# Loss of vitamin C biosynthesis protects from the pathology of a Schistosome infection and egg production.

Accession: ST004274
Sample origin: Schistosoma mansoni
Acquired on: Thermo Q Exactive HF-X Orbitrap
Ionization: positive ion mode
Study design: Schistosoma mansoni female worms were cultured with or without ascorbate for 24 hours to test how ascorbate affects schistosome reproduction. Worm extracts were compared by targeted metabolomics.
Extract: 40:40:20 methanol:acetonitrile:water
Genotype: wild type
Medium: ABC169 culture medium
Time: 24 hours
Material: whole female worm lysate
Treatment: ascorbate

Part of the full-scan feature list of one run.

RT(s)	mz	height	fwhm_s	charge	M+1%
515	213.047	1.4e5	10	-	-
515	320.065	1.2e5	15	-	-
515	316.054	1.0e5	7	-	-
515	510.192	9.4e4	15	-	-
515	82.052	9.3e4	39	-	-
515	287.062	8.9e4	5	-	-
515	510.112	7.7e4	9	-	-
515	125.107	7.5e4	18	-	-
515	595.232	6.3e4	11	-	-
516	304.161	1.9e6	10	1	9
516	407.074	7.5e5	8	1	7
516	260.052	7.2e5	8	-	-
516	391.101	7.1e5	9	-	-
516	310.112	3.3e5	9	-	-
516	217.081	2.9e5	9	-	-
516	257.074	2.6e5	11	-	-
516	279.154	2.5e5	13	-	-
516	325.042	2.4e5	13	-	-
516	390.104	2.3e5	7	-	-
516	292.102	2.1e5	10	-	-
516	245.076	1.7e5	8	-	-
516	472.156	1.7e5	10	-	-
516	409.111	1.6e5	7	-	-
516	324.045	1.5e5	7	-	-
516	158.165	1.4e5	11	-	-
516	301.150	1.1e5	8	-	-
516	421.172	9.4e4	18	-	-
516	598.032	8.3e4	8	-	-
516	72.044	7.6e4	9	-	-
516	243.037	7.4e4	14	-	-
516	415.136	7.2e4	10	-	-
516	361.182	7.2e4	6	-	-
516	259.128	5.9e4	8	-	-
517	383.115	2.3e6	9	-	-
517	119.089	1.4e6	5	-	-
517	262.103	1.3e6	13	1	11
517	277.139	7.6e5	8	-	-
517	239.105	6.8e5	7	-	-
517	261.087	6.8e5	6	-	-
517	277.061	6.0e5	6	-	-
517	118.110	2.7e5	5	-	-
517	252.048	2.6e5	9	-	-
517	782.567	2.2e5	7	-	-
517	319.124	2.0e5	10	-	-
517	185.076	2.0e5	15	-	-
517	130.086	1.7e5	15	-	-
517	878.937	1.6e5	10	2	104
517	70.066	1.5e5	16	-	-
517	126.102	1.5e5	7	-	-
517	355.011	1.4e5	9	-	-
517	347.024	1.2e5	8	-	-
517	369.124	1.2e5	11	-	-
517	259.112	1.2e5	17	-	-
517	300.079	1.1e5	7	-	-
517	494.138	1.1e5	7	-	-
517	87.092	6.5e4	6	-	-
519	262.139	2.8e6	9	1	9
519	191.066	7.1e5	9	-	-
519	84.081	6.0e5	21	-	-
519	251.054	2.8e5	14	-	-
519	198.097	2.6e5	10	-	-
519	341.106	2.6e5	8	-	-
519	81.045	2.0e5	44	-	-
519	543.131	1.9e5	15	-	-
519	282.034	1.8e5	8	-	-
519	366.186	1.5e5	9	-	-
519	273.047	1.5e5	9	-	-
519	804.059	1.5e5	18	-	-
519	406.078	1.3e5	9	-	-
519	410.212	1.2e5	7	-	-
519	239.069	1.1e5	7	-	-
519	385.145	1.1e5	11	-	-
519	887.941	1.0e5	10	-	-
519	229.021	1.0e5	8	-	-
519	1015.363	9.7e4	5	-	-
519	888.067	9.3e4	16	-	-
519	123.080	9.0e4	22	-	-
519	398.127	8.9e4	9	-	-
519	81.033	8.6e4	10	-	-
519	885.842	8.5e4	16	-	-
519	510.160	8.5e4	17	-	-
519	87.044	7.7e4	11	-	-
519	305.108	7.6e4	9	-	-
519	202.999	6.9e4	7	-	-
519	377.176	6.3e4	9	-	-
519	148.079	5.2e4	15	-	-
520	235.092	1.3e6	10	1	10
520	209.059	4.6e5	13	-	-
520	527.157	4.3e5	13	1	20
520	284.084	4.2e5	10	-	-
520	300.058	3.5e5	13	-	-
520	219.133	3.1e5	9	-	-
520	357.079	1.6e5	10	-	-
520	261.030	1.6e5	10	-	-
520	247.139	1.5e5	8	-	-
520	245.056	1.4e5	15	-	-
520	339.114	1.4e5	11	-	-
520	888.318	1.3e5	8	-	-
520	804.433	1.3e5	11	-	-
520	270.069	1.2e5	9	-	-
